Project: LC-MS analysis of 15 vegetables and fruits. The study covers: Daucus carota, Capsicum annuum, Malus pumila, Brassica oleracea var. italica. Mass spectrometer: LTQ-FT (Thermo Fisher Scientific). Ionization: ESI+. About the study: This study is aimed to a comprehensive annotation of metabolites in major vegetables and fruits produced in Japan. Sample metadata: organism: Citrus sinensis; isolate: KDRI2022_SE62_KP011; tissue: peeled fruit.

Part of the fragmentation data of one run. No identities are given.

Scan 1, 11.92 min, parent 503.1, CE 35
357.1:100
185.0:54
486.2:18
485.1:15
371.0:13
405.1:7
388.3:5
309.4:4
166.9:3
221.2:3
387.0:3
402.1:2
396.0:2

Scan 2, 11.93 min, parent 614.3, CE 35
516.0:100
481.1:61
307.5:59
451.9:26
495.1:25
373.3:20
597.3:18
404.1:18
434.0:16
318.0:14
296.2:14
596.2:14
485.4:13
398.9:13
333.7:13
517.1:11
319.9:10
396.8:10

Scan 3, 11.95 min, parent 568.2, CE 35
464.9:100
470.0:67
249.8:49
464.3:43
422.0:27
388.2:9
550.4:7
396.1:5
463.1:4
368.1:4
405.6:4
461.5:4
372.1:4
213.0:3
395.1:3
521.9:2
540.0:2
535.5:2

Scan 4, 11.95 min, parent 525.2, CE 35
421.8:100
506.7:19
393.2:12
379.2:10
426.9:7
207.1:7
435.4:7
397.1:6
418.6:5
507.5:4
221.2:4
243.5:3
345.2:3
274.3:2
343.0:2
342.3:2
422.4:2
481.0:1

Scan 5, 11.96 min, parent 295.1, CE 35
277.0:100
259.1:20

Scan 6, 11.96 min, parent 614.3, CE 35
516.0:100
296.2:35
511.1:27
452.0:15
567.5:12
493.5:11
505.1:10
367.2:10
398.9:9
468.2:8
324.7:7
237.1:7
499.0:7
316.8:6
383.3:6
343.1:6
517.2:5
480.7:4

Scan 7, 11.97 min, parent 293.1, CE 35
275.2:100
202.7:18
201.2:14
265.0:11
214.2:7
158.0:6
147.1:6
155.7:5
200.2:5
205.9:5
264.1:5
112.9:5
172.9:5
251.3:4
249.3:4
229.9:4
133.0:4
229.3:4

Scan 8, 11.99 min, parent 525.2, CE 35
422.0:100
421.3:13
207.0:10
379.0:8
507.4:7
427.2:6
389.6:3
206.1:2
412.4:2
329.2:2
342.3:1

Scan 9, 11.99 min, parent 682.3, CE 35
255.1:100
416.7:68
324.8:22
583.9:12
579.0:12
254.4:10
417.4:10
486.8:9
428.2:6
535.1:6
340.0:5
546.3:4
237.2:3
553.1:3
380.8:2
520.1:2
545.1:2
197.1:2

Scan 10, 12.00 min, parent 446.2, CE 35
428.8:100
428.1:62
343.0:38
243.3:32
347.9:27
371.3:20
410.7:16
129.0:15
284.0:13
325.5:13
358.3:13
265.8:11
348.8:10
281.0:8
275.3:8
270.1:8
427.4:8
318.2:7

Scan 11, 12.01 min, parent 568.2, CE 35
465.0:100
470.0:74
249.8:50
421.9:23
464.0:14
550.1:8
296.1:7
291.3:6
367.1:5
434.8:5
483.4:5
300.9:5
436.3:5
297.6:4
325.2:3
549.3:3
237.2:3
524.0:3

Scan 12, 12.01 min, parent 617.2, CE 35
519.0:100
455.2:65
599.2:15
517.0:10
527.0:8
418.8:8
581.1:7
335.5:7
275.0:6
535.3:6
321.2:5
293.3:5
543.1:4
572.2:4
599.9:4
471.2:4
483.9:4
322.0:4
